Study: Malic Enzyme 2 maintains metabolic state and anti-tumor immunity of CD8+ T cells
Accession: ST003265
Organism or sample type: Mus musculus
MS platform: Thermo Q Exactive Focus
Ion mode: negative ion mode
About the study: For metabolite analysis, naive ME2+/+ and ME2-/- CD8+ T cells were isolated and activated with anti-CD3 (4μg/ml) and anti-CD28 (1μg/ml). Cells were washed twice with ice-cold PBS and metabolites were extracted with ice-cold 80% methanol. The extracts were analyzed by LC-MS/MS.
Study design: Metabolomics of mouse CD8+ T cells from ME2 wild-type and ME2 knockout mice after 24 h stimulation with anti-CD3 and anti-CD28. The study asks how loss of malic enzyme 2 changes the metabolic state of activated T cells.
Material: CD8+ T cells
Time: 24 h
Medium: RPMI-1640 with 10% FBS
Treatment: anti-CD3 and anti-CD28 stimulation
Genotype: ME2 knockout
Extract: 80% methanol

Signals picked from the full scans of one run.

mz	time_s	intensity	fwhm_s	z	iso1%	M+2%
526.167	507	1.8e6	8	1	26	5
157.037	507	7.3e5	6	-	-	-
98.907	507	4.8e5	4	-	-	-
146.966	508	1.7e6	8	-	-	-
114.937	508	1.2e6	20	-	-	-
102.957	508	4.0e5	7	-	-	-
112.052	508	2.6e5	13	-	-	-
199.171	509	6.6e5	28	-	-	-
187.010	509	4.7e5	10	-	-	-
157.037	510	8.0e5	6	-	-	-
127.002	511	1.6e6	17	-	-	-
97.005	511	1.5e5	10	-	-	-
94.925	512	6.7e5	5	-	-	-
94.981	514	6.5e5	44	-	-	-
119.017	514	4.9e5	40	-	-	-
146.983	514	2.1e5	12	-	-	-
76.970	514	1.5e5	45	-	-	-
115.040	514	5.1e5	41	-	-	-
172.995	515	4.0e5	14	-	-	-
94.925	516	9.9e5	8	-	-	-
106.041	516	9.4e5	3	-	-	-
119.947	518	1.0e6	7	-	-	-
129.976	518	2.2e5	13	-	-	-
146.966	519	2.1e6	24	-	-	-
127.002	519	1.7e6	5	-	-	-
146.961	519	7.2e5	17	-	-	-
115.040	519	6.1e5	4	-	-	-
187.010	519	5.3e5	16	-	-	-
171.103	519	4.2e5	51	-	-	-
162.968	519	1.4e5	20	-	-	-
98.025	520	5.4e5	19	1	6	-
172.958	520	3.0e5	43	-	-	-
127.002	523	1.6e6	4	-	-	-
106.041	523	9.2e5	4	-	-	-
172.995	523	4.8e5	7	-	-	-
174.993	523	3.4e5	40	-	-	-
146.961	524	8.2e5	5	-	-	-
102.957	524	4.5e5	9	-	-	-
121.944	525	3.4e5	25	-	-	-
196.995	525	1.6e5	38	-	-	-
336.232	525	1.4e5	9	-	-	-
114.936	526	1.2e6	9	-	-	-
187.010	526	5.7e5	7	-	-	-
130.088	526	4.1e5	21	-	-	-
116.973	526	2.1e5	24	-	-	-
104.954	526	1.7e5	45	-	-	-
127.002	527	1.7e6	5	-	-	-
172.994	527	5.8e5	4	-	-	-
115.040	527	5.9e5	8	-	-	-
143.992	527	1.4e5	27	-	-	-
126.905	528	3.3e5	5	-	-	-
127.002	529	1.6e6	17	-	-	-
106.041	529	1.2e6	6	-	-	-
102.957	529	4.4e5	6	-	-	-
109.041	529	1.5e5	7	-	-	-
115.040	531	5.6e5	6	-	-	-
130.088	533	4.5e5	6	-	-	-
146.966	534	1.9e6	5	-	-	-
114.936	534	1.2e6	5	1	3	-
172.995	534	6.5e5	9	-	-	-
332.946	534	1.5e5	35	-	-	-
133.051	534	1.3e5	24	-	-	-
151.026	535	3.4e5	6	-	-	-
228.965	535	1.3e5	37	-	-	-
454.112	536	1.1e6	13	1	21	11
106.041	537	5.0e5	8	-	-	-
200.024	538	3.0e5	29	-	-	-
476.094	538	1.3e5	12	-	-	-
118.966	538	1.3e5	57	-	-	-
530.111	539	1.9e6	16	1	22	12
146.966	539	1.9e6	11	-	-	-
146.961	539	1.3e6	6	-	-	-
115.040	539	5.7e5	6	-	-	-
129.976	539	4.1e5	24	-	-	-
162.968	539	1.3e5	13	-	-	-
256.960	539	2.7e5	51	-	-	-
218.950	540	1.7e5	29	-	-	-
552.093	541	1.8e5	17	1	20	-
115.040	543	6.0e5	5	-	-	-
242.944	545	1.8e5	40	-	-	-
130.984	545	1.3e5	29	-	-	-
114.937	547	1.4e6	7	-	-	-
187.010	547	6.0e5	8	-	-	-
145.000	548	2.6e5	44	1	17	-
186.046	549	1.2e6	5	1	7	-
100.905	549	3.4e5	65	-	-	-
89.013	549	1.9e5	5	-	-	-
178.949	549	1.6e5	27	-	-	-
308.200	549	1.4e5	9	-	-	-
128.960	549	1.3e5	55	-	-	-
114.936	550	1.5e6	5	-	-	-
146.961	550	1.4e6	11	-	-	-
99.926	550	1.6e5	16	-	-	-
353.045	550	1.5e5	15	-	-	-
205.003	550	1.3e5	21	-	-	-
190.988	551	2.3e5	17	-	-	-
262.990	551	1.5e5	23	-	-	-
227.060	551	1.4e5	21	-	-	-
186.046	552	1.6e6	10	-	-	-
146.966	552	1.2e6	12	-	-	-
